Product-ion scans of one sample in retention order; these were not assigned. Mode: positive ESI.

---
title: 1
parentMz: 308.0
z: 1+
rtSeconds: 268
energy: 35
mz: [280.0,244.1,265.9,202.0,209.0,245.1,175.1,208.1,216.2,180.1,237.9]
h: [1.00,0.83,0.45,0.25,0.12,0.11,0.08,0.07,0.04,0.04,0.03]

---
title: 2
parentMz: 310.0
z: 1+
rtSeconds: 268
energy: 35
mz: [282.0,267.9,246.0,244.1,204.1,245.1,202.1,247.2,209.1,208.1,177.0,175.1,239.9,224.9,210.3,211.1]
h: [1.00,0.57,0.52,0.28,0.17,0.08,0.08,0.07,0.07,0.05,0.05,0.03,0.03,0.03,0.02,0.02]

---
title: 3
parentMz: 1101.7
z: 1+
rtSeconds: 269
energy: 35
mz: [665.3,1083.6,647.3,1043.4,485.3,607.3,486.3,339.1,891.3,970.5,892.3,504.2,745.3,598.3,632.5,730.4,988.1,391.3,579.3]
h: [1.00,0.26,0.23,0.23,0.15,0.10,0.08,0.06,0.05,0.05,0.05,0.04,0.04,0.04,0.03,0.03,0.02,0.02,0.02]

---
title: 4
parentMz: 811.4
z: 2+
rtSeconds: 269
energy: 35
mz: [736.7,680.1,737.5,788.2,1164.6,722.7,1165.6,666.5,681.0,793.4,1221.6,788.9,1222.5,1166.6,727.8,1065.5,1066.7,665.8,994.5,801.8,723.5,308.3,728.5,794.4,995.5,1066.1,802.4,780.4]
h: [1.00,0.55,0.26,0.20,0.15,0.14,0.13,0.13,0.11,0.07,0.07,0.07,0.06,0.06,0.06,0.05,0.05,0.05,0.04,0.04,0.04,0.03,0.03,0.03,0.02,0.02,0.02,0.02]

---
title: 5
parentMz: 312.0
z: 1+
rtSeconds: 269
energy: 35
mz: [284.2,269.9,246.1,283.6,248.0,204.0,247.1,206.1,210.0,211.1,177.1,249.2,245.1,209.1,208.2,227.0,179.1,242.0,205.0,182.1,218.1]
h: [1.00,0.75,0.70,0.40,0.40,0.26,0.18,0.12,0.08,0.07,0.06,0.06,0.06,0.05,0.03,0.03,0.03,0.03,0.03,0.03,0.02]

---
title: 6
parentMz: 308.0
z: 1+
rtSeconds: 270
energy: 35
mz: [280.1,244.0,266.1,202.0,245.1,209.1,208.1,175.0,238.0,180.1,216.2,223.0]
h: [1.00,0.80,0.49,0.30,0.11,0.10,0.08,0.08,0.04,0.03,0.03,0.02]

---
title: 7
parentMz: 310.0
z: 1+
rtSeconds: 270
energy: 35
mz: [282.0,246.1,268.0,244.1,204.0,202.0,247.2,209.1,177.1,245.2,208.1,175.0,211.0,180.2,240.1]
h: [1.00,0.56,0.50,0.27,0.15,0.08,0.07,0.06,0.06,0.05,0.04,0.03,0.03,0.03,0.02]

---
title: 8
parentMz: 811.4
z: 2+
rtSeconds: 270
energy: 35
mz: [736.6,680.5,679.8,737.5,788.1,1164.6,666.1,722.7,1165.6,1065.5,793.2,1221.6,1066.5,801.8,727.7,794.0,1222.7,723.5,308.2,788.9,994.5,667.0,1166.7,456.1]
h: [1.00,0.32,0.27,0.19,0.18,0.17,0.13,0.11,0.10,0.07,0.07,0.06,0.06,0.06,0.05,0.05,0.04,0.04,0.04,0.03,0.03,0.03,0.02,0.02]

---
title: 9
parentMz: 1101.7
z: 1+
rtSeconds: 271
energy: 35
mz: [665.4,647.4,1043.3,1083.6,485.3,891.4,486.3,664.8,607.4,970.4,892.4,632.3,504.3,745.4,514.3,339.2,391.3,988.4,606.7,833.5,598.3,875.2,536.3,859.7,637.4]
h: [1.00,0.30,0.25,0.24,0.14,0.10,0.07,0.07,0.06,0.05,0.05,0.05,0.05,0.05,0.05,0.04,0.04,0.03,0.03,0.03,0.03,0.03,0.03,0.02,0.02]

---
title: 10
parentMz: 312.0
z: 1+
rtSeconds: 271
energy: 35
mz: [284.1,246.1,270.0,248.0,204.0,247.1,283.2,206.1,211.2,177.0,210.1,269.0,245.1,249.1,242.0,205.2,179.1,182.2,208.2,227.1,218.2]
h: [1.00,0.67,0.56,0.34,0.18,0.16,0.15,0.09,0.07,0.06,0.05,0.04,0.04,0.04,0.03,0.03,0.03,0.02,0.02,0.02,0.02]

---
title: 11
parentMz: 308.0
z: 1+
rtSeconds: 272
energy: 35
mz: [280.0,244.1,266.0,202.1,245.2,209.2,175.0,208.1,180.1,238.0,216.0]
h: [1.00,0.87,0.52,0.27,0.11,0.10,0.07,0.06,0.04,0.03,0.02]

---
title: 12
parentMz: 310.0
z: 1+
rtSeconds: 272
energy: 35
mz: [282.0,246.1,267.9,244.1,203.9,245.2,202.0,247.1,281.2,209.0,177.1,208.1,210.1,240.0,175.1,211.2,180.2,225.0]
h: [1.00,0.56,0.56,0.31,0.20,0.10,0.09,0.08,0.07,0.07,0.05,0.05,0.04,0.04,0.04,0.03,0.02,0.02]

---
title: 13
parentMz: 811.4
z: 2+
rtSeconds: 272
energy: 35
mz: [736.7,680.5,788.4,737.5,666.2,1165.5,722.8,679.8,1164.4,1222.5,1066.5,794.2,727.8,1166.7,793.3,1065.5,667.0,802.3,1221.4,995.5,681.6,994.4,723.7,308.2]
h: [1.00,0.39,0.28,0.26,0.16,0.15,0.14,0.11,0.11,0.08,0.08,0.07,0.06,0.06,0.06,0.06,0.04,0.04,0.04,0.03,0.03,0.03,0.03,0.02]

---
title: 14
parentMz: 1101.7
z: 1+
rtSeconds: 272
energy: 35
mz: [665.3,647.3,1083.6,1043.5,485.3,607.3,891.5,486.3,504.2,892.4,339.2,514.3,970.5,988.4,391.3,598.3,372.2,745.4,536.3,1073.6,357.3]
h: [1.00,0.27,0.26,0.22,0.16,0.10,0.09,0.08,0.07,0.06,0.06,0.04,0.04,0.04,0.04,0.03,0.03,0.02,0.02,0.02,0.02]

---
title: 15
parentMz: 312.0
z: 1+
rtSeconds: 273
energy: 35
mz: [284.0,246.0,270.0,248.1,203.9,247.1,206.1,283.1,211.2,210.1,177.1,249.1,178.9,242.0,227.0,269.1,209.1,182.1]
h: [1.00,0.53,0.50,0.28,0.17,0.11,0.10,0.09,0.05,0.05,0.04,0.04,0.04,0.03,0.03,0.03,0.03,0.02]

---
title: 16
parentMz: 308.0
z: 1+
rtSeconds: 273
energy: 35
mz: [280.0,244.1,265.9,202.0,245.1,209.2,175.0,208.1,180.1,216.1,238.1]
h: [1.00,0.87,0.54,0.28,0.12,0.09,0.08,0.06,0.03,0.02,0.02]

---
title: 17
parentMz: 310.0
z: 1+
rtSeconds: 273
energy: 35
mz: [282.0,246.1,268.0,244.1,204.1,202.1,247.0,209.2,177.0,245.1,208.1,240.1,175.0,210.2,211.1]
h: [1.00,0.62,0.53,0.30,0.19,0.09,0.08,0.07,0.06,0.06,0.04,0.03,0.03,0.02,0.02]

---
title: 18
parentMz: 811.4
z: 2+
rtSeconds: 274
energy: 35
mz: [736.7,680.4,737.5,788.5,679.8,1165.5,722.7,1164.6,666.2,793.2,794.1,1222.6,802.0,1066.5,1065.6,1166.6,1221.7,727.8,995.5,723.5,681.5,728.5,667.0,308.3,1067.5,780.5,555.3,736.0]
h: [1.00,0.42,0.26,0.23,0.15,0.15,0.14,0.13,0.12,0.08,0.08,0.07,0.06,0.06,0.06,0.06,0.05,0.05,0.04,0.04,0.03,0.03,0.03,0.03,0.02,0.02,0.02,0.02]

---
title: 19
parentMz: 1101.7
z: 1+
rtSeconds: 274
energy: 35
mz: [665.3,647.3,1083.5,485.3,1043.4,607.3,486.3,970.5,891.4,892.3,339.2,504.3,988.4,598.4,745.3,834.5,632.3,514.3,873.4,536.2,1073.6,637.4,391.3]
h: [1.00,0.33,0.33,0.21,0.19,0.12,0.08,0.08,0.08,0.07,0.06,0.05,0.04,0.03,0.03,0.03,0.03,0.03,0.03,0.03,0.03,0.02,0.02]

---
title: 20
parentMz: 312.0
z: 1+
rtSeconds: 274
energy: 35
mz: [284.0,246.1,269.9,248.1,204.0,247.2,283.1,206.1,211.2,245.2,177.1,210.1,249.2,209.1,179.1,227.0,208.1]
h: [1.00,0.56,0.55,0.29,0.19,0.15,0.15,0.11,0.06,0.05,0.04,0.04,0.04,0.04,0.03,0.02,0.02]

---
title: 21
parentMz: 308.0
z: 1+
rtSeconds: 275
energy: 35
mz: [280.0,244.0,265.9,202.1,245.0,209.2,208.2,175.1,180.1,238.2]
h: [1.00,0.87,0.54,0.28,0.13,0.07,0.07,0.07,0.04,0.03]

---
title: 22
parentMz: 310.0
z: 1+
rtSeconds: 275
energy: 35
mz: [282.1,246.1,268.0,244.0,203.9,202.0,281.4,245.1,247.2,209.1,177.0,208.1,211.1,240.0,267.3,225.0,175.1,210.1]
h: [1.00,0.56,0.53,0.30,0.21,0.10,0.10,0.09,0.08,0.07,0.06,0.04,0.04,0.03,0.03,0.02,0.02,0.02]

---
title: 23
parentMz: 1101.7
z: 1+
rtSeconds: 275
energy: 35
mz: [665.2,647.3,1083.7,1043.3,485.2,607.4,486.3,892.5,745.3,339.2,988.5,970.5,504.3,891.5,536.2,834.5,632.3,1073.8,357.2]
h: [1.00,0.31,0.30,0.21,0.15,0.10,0.08,0.06,0.05,0.05,0.05,0.04,0.04,0.03,0.03,0.03,0.03,0.02,0.02]

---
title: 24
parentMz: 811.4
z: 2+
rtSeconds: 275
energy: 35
mz: [736.8,680.2,737.6,722.9,788.2,1165.6,666.2,681.0,1164.6,793.6,788.9,667.0,1065.5,1222.5,801.9,1066.6,1221.5,1166.6,994.5,794.5,728.6,727.8,995.4,456.3]
h: [1.00,0.53,0.22,0.17,0.15,0.15,0.13,0.12,0.10,0.08,0.07,0.06,0.06,0.05,0.05,0.05,0.04,0.04,0.04,0.04,0.03,0.03,0.03,0.02]

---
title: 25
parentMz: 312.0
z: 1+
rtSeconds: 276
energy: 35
mz: [284.0,246.0,269.9,248.1,204.0,247.1,283.0,206.1,177.0,210.1,211.1,249.1,209.1,208.1,226.9,245.2,179.0,205.3,182.1]
h: [1.00,0.55,0.55,0.26,0.19,0.15,0.10,0.10,0.05,0.05,0.04,0.04,0.04,0.03,0.03,0.03,0.03,0.02,0.02]

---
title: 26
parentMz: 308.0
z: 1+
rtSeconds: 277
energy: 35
mz: [280.1,244.0,266.0,202.0,245.0,175.0,209.1,208.1,180.1,237.9,216.1]
h: [1.00,0.85,0.53,0.26,0.14,0.09,0.07,0.07,0.03,0.03,0.03]

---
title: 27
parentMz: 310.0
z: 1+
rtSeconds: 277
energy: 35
mz: [282.0,246.1,268.0,244.0,203.9,245.3,202.1,247.1,209.1,177.0,240.1,208.3,211.2,175.1,210.2]
h: [1.00,0.52,0.48,0.27,0.19,0.08,0.08,0.06,0.06,0.04,0.04,0.03,0.03,0.02,0.02]

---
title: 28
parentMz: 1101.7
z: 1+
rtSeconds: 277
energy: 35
mz: [665.2,647.3,1083.6,485.3,1043.4,607.3,970.6,486.3,892.4,339.2,504.2,891.5,988.5,598.4,536.3,745.2,514.3,1073.6,619.3,834.4,391.3]
h: [1.00,0.35,0.34,0.21,0.20,0.09,0.07,0.07,0.06,0.06,0.06,0.05,0.05,0.04,0.03,0.03,0.03,0.03,0.03,0.03,0.02]

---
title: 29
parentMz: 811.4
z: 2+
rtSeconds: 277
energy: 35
mz: [736.6,680.5,679.8,737.5,788.6,1164.5,1165.5,666.1,787.8,1065.5,723.1,793.2,1221.6,722.4,1222.5,1066.5,794.0,994.5,727.6,802.1,1166.5,308.3,728.5,995.5,801.4]
h: [1.00,0.33,0.25,0.21,0.15,0.14,0.13,0.12,0.10,0.07,0.07,0.07,0.06,0.06,0.05,0.05,0.05,0.05,0.04,0.04,0.04,0.03,0.03,0.02,0.02]

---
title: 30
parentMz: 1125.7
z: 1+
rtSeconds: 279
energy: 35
mz: [1067.6,1066.6,1107.7,1106.6,1065.8,995.6,996.7,1096.6,1039.7,1097.7,1038.6]
h: [1.00,0.89,0.29,0.20,0.12,0.07,0.06,0.05,0.04,0.03,0.03]

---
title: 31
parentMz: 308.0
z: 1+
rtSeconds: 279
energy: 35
mz: [280.0,244.1,266.0,202.0,245.1,175.1,209.1,208.1,180.1,238.0]
h: [1.00,0.84,0.55,0.26,0.12,0.10,0.08,0.08,0.04,0.02]

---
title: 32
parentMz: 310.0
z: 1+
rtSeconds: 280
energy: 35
mz: [282.0,267.9,246.1,244.1,204.0,245.3,202.1,247.1,208.2,177.1,209.1,240.1,175.0,225.2,211.2,210.2,180.2]
h: [1.00,0.49,0.47,0.25,0.17,0.10,0.09,0.09,0.06,0.05,0.05,0.04,0.03,0.03,0.03,0.02,0.02]

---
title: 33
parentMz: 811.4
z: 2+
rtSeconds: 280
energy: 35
mz: [736.6,680.1,1164.5,666.2,722.7,787.9,788.6,737.5,1165.5,793.2,1065.5,1221.6,681.0,1222.6,727.8,801.7,994.4,1066.5,794.1,1166.6,308.3,995.5]
h: [1.00,0.50,0.15,0.13,0.12,0.10,0.10,0.10,0.10,0.08,0.07,0.06,0.06,0.04,0.04,0.04,0.04,0.03,0.03,0.03,0.02,0.02]

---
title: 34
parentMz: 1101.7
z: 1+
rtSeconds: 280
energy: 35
mz: [665.2,647.3,1083.6,1043.3,485.3,607.3,486.2,339.3,892.3,970.4,891.5,504.3,988.6,834.2,598.3,514.3,859.5,632.2,372.3,1073.7,745.3,357.4]
h: [1.00,0.30,0.29,0.20,0.17,0.09,0.08,0.06,0.05,0.05,0.05,0.04,0.04,0.04,0.03,0.03,0.03,0.03,0.03,0.03,0.03,0.02]

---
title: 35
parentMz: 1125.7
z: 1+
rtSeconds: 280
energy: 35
mz: [1067.6,1066.5,1107.6,1106.6,996.6,995.6,1097.8,1038.8,1039.8,1096.6]
h: [1.00,0.86,0.29,0.19,0.06,0.05,0.05,0.03,0.03,0.03]

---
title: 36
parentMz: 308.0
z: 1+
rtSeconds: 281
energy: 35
mz: [280.0,244.0,266.0,202.1,245.2,209.1,175.1,208.1,180.2,223.1]
h: [1.00,0.92,0.57,0.35,0.15,0.09,0.08,0.07,0.06,0.03]

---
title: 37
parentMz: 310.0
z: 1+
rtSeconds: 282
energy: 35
mz: [281.9,246.0,268.0,244.1,204.1,202.0,247.1,209.1,177.0,208.1,210.2,175.0,240.1,211.2,225.0]
h: [1.00,0.62,0.50,0.31,0.18,0.09,0.08,0.07,0.05,0.03,0.03,0.03,0.03,0.02,0.02]

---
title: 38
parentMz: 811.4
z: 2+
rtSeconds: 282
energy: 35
mz: [736.6,680.1,737.4,788.5,1164.5,722.6,666.1,1165.5,801.8,681.1,787.8,1065.5,793.1,1221.5,1222.6,1066.5,794.0,1166.5,994.5,727.7,308.2,723.6,666.9,1223.7,728.5]
h: [1.00,0.47,0.17,0.17,0.15,0.13,0.13,0.13,0.07,0.07,0.07,0.06,0.06,0.06,0.05,0.05,0.04,0.03,0.03,0.03,0.03,0.02,0.02,0.02,0.02]

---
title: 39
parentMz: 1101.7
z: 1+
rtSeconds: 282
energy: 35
mz: [665.3,647.3,1083.6,1043.4,485.2,486.2,607.3,891.4,339.2,892.4,970.5,504.4,988.4,536.3,632.4,1073.7,646.7,598.3,514.5,834.5,391.2,357.4]
h: [1.00,0.29,0.25,0.23,0.18,0.09,0.09,0.07,0.07,0.06,0.06,0.05,0.04,0.03,0.03,0.03,0.02,0.02,0.02,0.02,0.02,0.02]

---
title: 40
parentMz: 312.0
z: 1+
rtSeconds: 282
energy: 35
mz: [284.1,246.0,270.0,248.2,204.0,247.2,283.2,206.0,211.1,177.1,210.2,249.1,182.2,179.1,242.0,209.2,208.3,205.1,227.1,282.0,269.0]
h: [1.00,0.63,0.54,0.33,0.23,0.19,0.11,0.09,0.06,0.06,0.04,0.04,0.03,0.03,0.03,0.03,0.02,0.02,0.02,0.02,0.02]

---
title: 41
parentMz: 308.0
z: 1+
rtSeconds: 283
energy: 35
mz: [280.0,244.0,266.0,202.1,245.1,175.0,209.1,208.1,180.1,223.1,216.0]
h: [1.00,0.90,0.54,0.29,0.10,0.08,0.08,0.08,0.04,0.02,0.02]

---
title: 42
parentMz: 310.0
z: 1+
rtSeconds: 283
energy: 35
mz: [282.0,246.1,268.0,244.1,204.1,202.0,247.2,209.1,208.1,245.2,177.0,240.1,225.0,210.3,180.2,211.1,175.0]
h: [1.00,0.55,0.50,0.30,0.17,0.13,0.09,0.06,0.06,0.05,0.04,0.03,0.03,0.03,0.02,0.02,0.02]

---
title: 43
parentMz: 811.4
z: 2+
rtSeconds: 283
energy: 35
mz: [736.6,680.1,788.2,737.4,1164.6,666.1,722.6,1165.6,793.2,1065.5,1221.6,680.9,801.7,1222.6,1066.5,994.4,727.6,789.0,1166.5,728.6,723.5,794.1,308.2,456.2]
h: [1.00,0.47,0.18,0.15,0.15,0.14,0.12,0.10,0.08,0.07,0.06,0.06,0.04,0.04,0.04,0.04,0.04,0.03,0.03,0.02,0.02,0.02,0.02,0.02]

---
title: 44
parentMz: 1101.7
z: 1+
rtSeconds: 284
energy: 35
mz: [665.2,1083.6,647.2,1043.4,485.3,607.3,486.2,891.4,892.4,339.3,504.4,988.5,970.3,391.3,632.4,745.2,834.2,514.2,536.2,1073.4]
h: [1.00,0.28,0.27,0.23,0.18,0.10,0.09,0.06,0.05,0.05,0.04,0.04,0.04,0.04,0.04,0.03,0.03,0.02,0.02,0.02]

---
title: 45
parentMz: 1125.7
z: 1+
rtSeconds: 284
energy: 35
mz: [1067.6,1066.6,1107.7,1106.7,996.7,1065.7,995.7,1039.6,1097.7]
h: [1.00,0.46,0.28,0.12,0.06,0.04,0.04,0.04,0.03]

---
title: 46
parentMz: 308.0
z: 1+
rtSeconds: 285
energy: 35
mz: [280.0,244.0,266.0,202.1,245.1,175.0,209.1,208.1,180.0,238.0,223.0,216.0]
h: [1.00,0.93,0.56,0.30,0.14,0.10,0.09,0.07,0.03,0.03,0.03,0.02]

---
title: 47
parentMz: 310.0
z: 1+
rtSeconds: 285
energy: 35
mz: [281.9,267.9,246.1,244.1,204.1,202.1,245.2,247.2,209.2,208.2,177.0,240.0,175.1,225.2,180.1,210.2,211.1]
h: [1.00,0.56,0.54,0.27,0.17,0.09,0.08,0.08,0.06,0.06,0.05,0.04,0.04,0.02,0.02,0.02,0.02]

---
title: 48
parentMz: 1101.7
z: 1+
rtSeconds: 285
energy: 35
mz: [665.3,647.3,1083.7,1043.5,485.3,607.4,486.2,891.5,970.5,339.2,988.4,632.3,504.2,391.3,745.4,892.4,514.1,1073.4,859.4,536.4]
h: [1.00,0.30,0.28,0.19,0.17,0.08,0.07,0.07,0.05,0.05,0.05,0.04,0.03,0.03,0.03,0.03,0.03,0.03,0.02,0.02]

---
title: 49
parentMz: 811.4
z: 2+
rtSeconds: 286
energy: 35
mz: [736.3,737.0,680.1,788.1,1164.5,666.1,722.7,1165.6,1065.5,680.9,793.2,1221.6,801.7,1066.5,1222.6,788.9,794.1,727.7,994.4,1166.6,723.6,666.9,308.3,728.5,439.2,995.4,538.4,456.3]
h: [1.00,0.94,0.79,0.31,0.28,0.24,0.21,0.17,0.12,0.12,0.11,0.11,0.08,0.08,0.07,0.06,0.06,0.06,0.06,0.04,0.04,0.04,0.04,0.03,0.03,0.03,0.03,0.03]

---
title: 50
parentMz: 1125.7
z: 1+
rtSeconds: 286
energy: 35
mz: [1067.7,1066.6,1107.7,1106.7,996.6,1097.7,995.6,1039.7]
h: [1.00,0.41,0.26,0.08,0.06,0.04,0.04,0.03]

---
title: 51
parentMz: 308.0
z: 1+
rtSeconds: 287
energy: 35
mz: [280.1,244.0,265.9,202.1,245.1,175.0,209.1,208.1,223.1,180.2,238.0,216.0]
h: [1.00,0.87,0.56,0.31,0.11,0.10,0.08,0.08,0.03,0.03,0.02,0.02]
